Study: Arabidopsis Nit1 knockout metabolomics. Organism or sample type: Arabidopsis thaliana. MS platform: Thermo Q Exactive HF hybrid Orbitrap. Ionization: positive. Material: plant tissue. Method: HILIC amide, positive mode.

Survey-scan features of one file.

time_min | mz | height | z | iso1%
2.61 | 101.108 | 9.1e5 | - | -
2.61 | 124.087 | 9.0e5 | - | -
2.61 | 160.076 | 7.6e5 | - | -
2.62 | 74.097 | 9.3e5 | - | -
2.63 | 458.218 | 3.5e6 | 1 | 27
2.63 | 146.118 | 2.8e6 | 1 | 7
2.63 | 375.330 | 1.8e6 | 1 | 22
2.63 | 161.111 | 1.4e6 | - | -
2.64 | 113.023 | 2.8e6 | 1 | 8
2.64 | 275.076 | 2.3e6 | 1 | 14
2.64 | 116.071 | 2.3e6 | - | -
2.64 | 366.213 | 1.3e6 | 1 | 20
2.64 | 262.071 | 9.3e5 | - | -
2.65 | 221.117 | 1.7e6 | - | -
2.65 | 319.150 | 1.0e6 | 1 | 16
2.66 | 224.128 | 2.8e6 | 1 | 11
2.67 | 288.144 | 3.4e6 | 1 | 15
2.68 | 170.081 | 2.0e6 | 1 | 9
2.68 | 197.067 | 7.8e5 | - | -
2.69 | 130.050 | 2.2e6 | - | -
2.69 | 189.142 | 1.1e6 | - | -
2.70 | 103.058 | 5.8e6 | 1 | 5
2.70 | 175.148 | 1.3e6 | - | -
2.70 | 342.213 | 1.3e6 | 1 | 17
2.70 | 92.037 | 1.1e6 | - | -
2.70 | 121.068 | 9.8e5 | - | -
2.70 | 130.065 | 7.5e5 | - | -
2.71 | 176.147 | 2.8e6 | - | -
2.71 | 81.034 | 1.7e6 | - | -
2.71 | 283.121 | 1.1e6 | 1 | 16
2.71 | 418.208 | 8.7e5 | 1 | 23
2.72 | 132.102 | 1.1e6 | - | -
2.72 | 123.092 | 1.2e6 | - | -
2.73 | 114.055 | 1.2e6 | - | -
2.73 | 132.066 | 1.2e6 | - | -
2.73 | 135.092 | 8.2e5 | - | -
2.74 | 207.077 | 1.7e6 | 1 | 11
2.74 | 173.071 | 1.6e6 | - | -
2.75 | 88.112 | 2.4e6 | - | -
2.75 | 125.107 | 8.2e5 | - | -
2.76 | 304.120 | 1.4e6 | 1 | 16
2.76 | 98.060 | 1.0e6 | - | -
2.76 | 284.113 | 1.0e6 | - | -
2.76 | 442.171 | 9.5e5 | - | -
2.76 | 205.123 | 8.7e5 | - | -
2.76 | 152.107 | 8.6e5 | - | -
2.76 | 222.076 | 8.0e5 | - | -
2.77 | 80.134 | 2.1e6 | - | -
2.79 | 130.050 | 2.5e6 | 1 | 8
2.79 | 162.131 | 1.7e6 | - | -
2.79 | 506.239 | 1.2e6 | 1 | 32
2.81 | 88.112 | 4.9e6 | 1 | 6
2.81 | 197.117 | 2.0e6 | 1 | 11
2.81 | 178.090 | 9.6e5 | - | -
2.81 | 183.065 | 9.0e5 | - | -
2.81 | 137.060 | 8.1e5 | - | -
2.82 | 207.138 | 4.9e6 | 1 | 13
2.82 | 192.050 | 4.1e6 | 1 | 7
2.82 | 130.050 | 2.7e6 | 1 | 7
2.82 | 280.103 | 2.5e6 | 1 | 12
2.82 | 341.171 | 1.9e6 | 1 | 19
2.82 | 282.155 | 1.5e6 | 1 | 12
2.82 | 245.066 | 1.1e6 | - | -
2.82 | 382.118 | 8.2e5 | 1 | 26
2.83 | 457.234 | 3.5e6 | 1 | 27
2.83 | 118.123 | 2.7e6 | 1 | 8
2.83 | 156.138 | 2.5e6 | 1 | 12
2.86 | 114.128 | 5.6e6 | 1 | 7
2.86 | 111.092 | 3.6e6 | - | -
2.86 | 387.202 | 3.5e6 | - | -
2.86 | 298.186 | 2.7e6 | - | -
2.86 | 328.067 | 2.4e6 | 1 | 13
2.86 | 132.138 | 1.2e6 | - | -
2.86 | 109.076 | 1.2e6 | - | -
2.86 | 176.071 | 1.0e6 | 1 | 11
2.86 | 119.107 | 8.8e5 | - | -
2.86 | 356.171 | 7.6e5 | - | -
2.87 | 209.129 | 3.9e6 | 1 | 11
2.88 | 118.065 | 2.2e6 | - | -
2.88 | 281.160 | 1.1e6 | - | -
2.88 | 204.113 | 1.0e6 | - | -
2.88 | 121.076 | 7.7e5 | - | -
2.89 | 381.114 | 5.3e6 | - | -
2.89 | 223.133 | 3.0e6 | 1 | 13
2.89 | 102.128 | 2.1e6 | - | -
2.89 | 181.086 | 1.2e6 | 1 | 15
2.89 | 388.203 | 1.1e6 | 1 | 15
2.89 | 120.045 | 1.1e6 | - | -
2.89 | 199.097 | 8.5e5 | - | -
2.90 | 299.053 | 6.3e6 | 1 | 13
2.90 | 346.077 | 5.3e6 | 1 | 15
2.90 | 283.079 | 3.9e6 | 1 | 13
2.90 | 368.084 | 2.0e6 | 1 | 13
2.90 | 69.529 | 1.3e6 | - | -
2.90 | 306.155 | 1.1e6 | 1 | 16
2.90 | 412.121 | 9.3e5 | - | -
2.90 | 139.915 | 8.7e5 | - | -
2.90 | 161.111 | 8.6e5 | - | -
2.90 | 88.515 | 8.6e5 | - | -
2.90 | 99.044 | 8.5e5 | - | -
2.90 | 69.531 | 8.2e5 | - | -
2.90 | 163.075 | 7.8e5 | - | -
2.91 | 142.098 | 1.6e6 | - | -
2.91 | 98.060 | 1.3e6 | - | -
2.91 | 243.086 | 9.6e5 | 1 | 22
2.94 | 130.123 | 2.5e6 | 1 | 8
2.94 | 113.035 | 3.4e6 | - | -
2.94 | 200.092 | 1.6e6 | 1 | 19
2.94 | 124.087 | 1.5e6 | - | -
2.95 | 369.118 | 6.3e6 | 1 | 18
2.95 | 418.208 | 3.6e6 | 1 | 20
2.95 | 219.113 | 2.5e6 | 1 | 12
2.95 | 92.037 | 1.4e6 | - | -
2.95 | 293.123 | 1.3e6 | - | -
2.95 | 190.108 | 1.2e6 | - | -
2.95 | 427.157 | 1.2e6 | - | -
2.95 | 142.123 | 9.9e5 | - | -
2.95 | 160.076 | 9.8e5 | - | -
2.95 | 210.087 | 8.3e5 | - | -
2.95 | 196.064 | 8.2e5 | 1 | 16
2.95 | 342.212 | 8.2e5 | - | -
2.99 | 118.123 | 1.1e6 | - | -
3.01 | 194.118 | 3.2e6 | - | -
3.01 | 224.150 | 9.3e5 | - | -
3.02 | 147.044 | 6.5e6 | 1 | 11
3.02 | 432.187 | 5.9e6 | - | -
3.02 | 119.049 | 3.6e6 | 1 | 8
3.02 | 91.054 | 3.6e6 | - | -
3.02 | 388.133 | 3.3e6 | 1 | 17
3.02 | 795.232 | 2.6e6 | 1 | 46
3.02 | 146.064 | 2.4e6 | - | -
3.02 | 192.042 | 1.8e6 | - | -
3.02 | 347.061 | 1.6e6 | - | -
3.02 | 143.082 | 1.2e6 | - | -
3.02 | 193.050 | 1.2e6 | - | -
3.02 | 179.070 | 1.2e6 | - | -
3.02 | 224.068 | 1.1e6 | - | -
3.02 | 229.259 | 9.8e5 | - | -
3.02 | 210.157 | 9.7e5 | - | -
3.02 | 427.083 | 9.6e5 | - | -
3.02 | 161.092 | 8.7e5 | - | -
3.02 | 226.007 | 8.4e5 | - | -
3.02 | 266.103 | 8.2e5 | - | -
3.02 | 366.213 | 8.2e5 | - | -
3.02 | 407.247 | 7.8e5 | - | -
3.03 | 476.228 | 2.7e6 | 1 | 27
3.03 | 221.008 | 9.2e5 | - | -
3.03 | 101.107 | 1.3e6 | - | -
3.04 | 60.081 | 3.4e6 | - | -
3.04 | 95.060 | 2.7e6 | - | -
3.04 | 117.073 | 1.8e6 | - | -
3.04 | 790.277 | 1.5e6 | - | -
3.04 | 114.055 | 1.2e6 | - | -
3.05 | 141.041 | 1.4e6 | - | -
3.05 | 242.103 | 1.3e6 | - | -
3.05 | 433.190 | 1.2e6 | 1 | 13
3.05 | 101.037 | 1.2e6 | - | -
3.05 | 225.055 | 1.1e6 | - | -
3.05 | 811.206 | 7.9e5 | - | -
3.06 | 225.066 | 3.2e6 | - | -
3.06 | 226.008 | 8.4e5 | - | -
3.06 | 225.097 | 8.8e5 | - | -
3.07 | 598.250 | 4.5e6 | 1 | 35
3.07 | 568.239 | 1.1e6 | 1 | 49
3.07 | 221.118 | 8.4e5 | - | -
3.08 | 124.087 | 2.2e6 | - | -
3.09 | 204.113 | 2.5e6 | 1 | 12
3.09 | 97.076 | 2.2e6 | - | -
3.09 | 114.091 | 9.7e5 | - | -
3.10 | 310.150 | 4.5e6 | 1 | 13
3.10 | 538.229 | 4.1e6 | 1 | 28
3.10 | 563.224 | 1.8e6 | 1 | 38
3.10 | 296.171 | 1.6e6 | 1 | 11
3.10 | 192.069 | 1.3e6 | - | -
3.10 | 131.070 | 1.0e6 | - | -
3.10 | 265.108 | 9.3e5 | - | -
3.10 | 174.113 | 8.3e5 | - | -
3.10 | 279.155 | 7.5e5 | - | -
3.10 | 128.107 | 2.5e6 | - | -
3.12 | 104.107 | 2.1e6 | - | -
3.12 | 180.102 | 6.8e6 | 1 | 11
3.12 | 102.091 | 3.1e6 | 1 | 6
3.12 | 163.076 | 8.4e5 | - | -
3.13 | 95.086 | 6.7e6 | - | -
3.13 | 135.117 | 5.6e6 | 1 | 12
3.13 | 149.096 | 4.3e6 | - | -
3.13 | 163.112 | 3.9e6 | 1 | 12
3.13 | 189.128 | 3.8e6 | 1 | 13
3.13 | 130.050 | 2.9e6 | - | -
3.13 | 124.087 | 2.6e6 | - | -
3.13 | 123.081 | 2.1e6 | - | -
3.13 | 119.086 | 1.9e6 | - | -
3.13 | 113.060 | 1.6e6 | - | -
3.13 | 179.143 | 1.6e6 | 1 | 16
3.13 | 105.070 | 1.1e6 | - | -
3.13 | 341.171 | 9.5e5 | - | -
3.13 | 147.117 | 9.5e5 | - | -
3.15 | 151.075 | 7.7e5 | - | -
3.15 | 195.065 | 7.6e5 | - | -
3.16 | 450.213 | 2.5e6 | 1 | 25
